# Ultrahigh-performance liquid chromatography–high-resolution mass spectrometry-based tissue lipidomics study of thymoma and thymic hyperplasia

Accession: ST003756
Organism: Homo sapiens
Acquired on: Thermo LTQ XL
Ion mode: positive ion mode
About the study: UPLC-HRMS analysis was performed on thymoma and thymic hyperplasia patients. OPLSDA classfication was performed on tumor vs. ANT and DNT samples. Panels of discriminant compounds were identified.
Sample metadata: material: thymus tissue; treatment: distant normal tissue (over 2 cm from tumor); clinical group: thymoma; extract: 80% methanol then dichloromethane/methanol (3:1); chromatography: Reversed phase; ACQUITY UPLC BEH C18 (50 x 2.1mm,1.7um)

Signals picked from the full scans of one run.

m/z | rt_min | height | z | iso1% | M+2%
785.659 | 16.56 | 5.0e3 | - | - | -
862.785 | 16.56 | 4.3e3 | - | - | -
105.424 | 16.56 | 3.2e3 | - | - | -
884.766 | 16.58 | 2.6e4 | 1 | 64 | -
811.675 | 16.58 | 5.7e3 | 1 | 76 | -
318.942 | 16.58 | 4.4e3 | - | - | -
1002.844 | 16.58 | 3.2e3 | - | - | -
572.485 | 16.58 | 2.8e3 | - | - | -
172.096 | 16.58 | 2.6e3 | - | - | -
239.148 | 16.58 | 2.5e3 | - | - | -
860.767 | 16.59 | 5.4e4 | 1 | 54 | 10
102.533 | 16.59 | 3.2e4 | - | - | -
102.645 | 16.59 | 1.8e4 | - | - | -
105.648 | 16.59 | 1.7e4 | - | - | -
927.735 | 16.59 | 9.9e3 | 1 | 86 | 18
105.759 | 16.59 | 8.5e3 | - | - | -
943.713 | 16.59 | 7.2e3 | 1 | 57 | -
121.125 | 16.59 | 3.5e3 | - | - | -
752.745 | 16.59 | 3.4e3 | - | - | -
924.757 | 16.59 | 3.3e3 | - | - | -
157.133 | 16.59 | 3.1e3 | - | - | -
117.146 | 16.59 | 2.7e3 | - | - | -
1142.362 | 16.61 | 1.4e4 | - | - | -
708.719 | 16.61 | 2.9e3 | - | - | -
1143.364 | 16.63 | 1.8e4 | 1 | 102 | 53
1173.395 | 16.63 | 4.5e3 | - | - | -
800.679 | 16.63 | 3.8e3 | - | - | -
806.746 | 16.63 | 3.5e3 | - | - | -
773.658 | 16.63 | 2.6e3 | - | - | -
180.101 | 16.63 | 2.4e3 | - | - | -
924.774 | 16.64 | 8.5e3 | - | - | -
798.743 | 16.64 | 5.7e3 | - | - | -
1171.394 | 16.64 | 5.0e3 | - | - | -
133.104 | 16.64 | 4.9e3 | - | - | -
228.989 | 16.64 | 4.0e3 | - | - | -
851.707 | 16.66 | 2.3e4 | 1 | 54 | -
825.691 | 16.66 | 9.9e3 | - | - | -
867.681 | 16.66 | 6.3e3 | - | - | -
846.702 | 16.66 | 4.7e3 | - | - | -
847.784 | 16.68 | 1.1e4 | - | - | -
926.845 | 16.68 | 1.1e4 | - | - | -
950.787 | 16.68 | 5.0e3 | - | - | -
211.691 | 16.68 | 4.5e3 | - | - | -
900.758 | 16.69 | 1.9e4 | - | - | -
902.829 | 16.69 | 1.2e4 | - | - | -
873.655 | 16.69 | 8.9e3 | - | - | -
198.670 | 16.69 | 8.3e3 | - | - | -
900.703 | 16.69 | 7.6e3 | - | - | -
942.808 | 16.69 | 6.2e3 | - | - | -
194.117 | 16.69 | 3.6e3 | - | - | -
873.800 | 16.71 | 6.6e4 | 1 | 25 | -
796.725 | 16.71 | 3.2e4 | - | - | -
873.722 | 16.71 | 2.9e4 | 1 | 38 | -
196.780 | 16.71 | 2.4e4 | - | - | -
283.741 | 16.71 | 2.0e4 | - | - | -
224.699 | 16.71 | 1.2e4 | - | - | -
794.693 | 16.71 | 1.2e4 | - | - | -
851.776 | 16.71 | 9.7e3 | - | - | -
218.446 | 16.71 | 9.6e3 | - | - | -
965.754 | 16.71 | 8.1e3 | - | - | -
618.083 | 16.71 | 8.0e3 | - | - | -
225.202 | 16.71 | 7.9e3 | - | - | -
826.695 | 16.71 | 7.7e3 | - | - | -
873.078 | 16.71 | 6.8e3 | - | - | -
196.862 | 16.71 | 5.3e3 | - | - | -
910.780 | 16.71 | 4.9e3 | - | - | -
225.453 | 16.71 | 4.0e3 | - | - | -
901.927 | 16.71 | 3.8e3 | - | - | -
158.081 | 16.71 | 3.7e3 | - | - | -
188.127 | 16.71 | 3.3e3 | - | - | -
442.861 | 16.71 | 3.1e3 | - | - | -
103.092 | 16.72 | 5.4e4 | - | - | -
100.313 | 16.72 | 2.8e4 | - | - | -
218.195 | 16.72 | 1.9e4 | 2 | 26 | -
919.711 | 16.72 | 1.8e4 | 1 | 62 | -
198.674 | 16.72 | 1.5e4 | - | - | -
273.493 | 16.72 | 1.5e4 | - | - | -
770.712 | 16.72 | 1.2e4 | - | - | -
855.743 | 16.72 | 1.0e4 | - | - | -
429.225 | 16.72 | 1.0e4 | - | - | -
956.859 | 16.72 | 8.5e3 | - | - | -
872.518 | 16.72 | 7.2e3 | 2 | 96 | -
224.949 | 16.72 | 7.0e3 | - | - | -
359.370 | 16.72 | 6.6e3 | - | - | -
187.126 | 16.72 | 6.0e3 | - | - | -
196.701 | 16.72 | 5.0e3 | - | - | -
799.674 | 16.72 | 4.8e3 | - | - | -
241.441 | 16.72 | 4.4e3 | - | - | -
315.350 | 16.72 | 4.3e3 | - | - | -
867.690 | 16.72 | 3.7e3 | - | - | -
128.070 | 16.72 | 3.7e3 | - | - | -
161.070 | 16.72 | 3.1e3 | - | - | -
903.736 | 16.74 | 4.3e4 | 1 | 60 | 26
893.696 | 16.74 | 3.6e4 | 1 | 54 | 20
898.822 | 16.74 | 3.5e4 | 1 | 64 | -
872.826 | 16.74 | 3.3e4 | 1 | 66 | 45
873.726 | 16.74 | 3.2e4 | 1 | 35 | -
876.774 | 16.74 | 2.4e4 | - | - | -
872.646 | 16.74 | 1.9e4 | - | - | -
898.845 | 16.74 | 1.5e4 | - | - | -
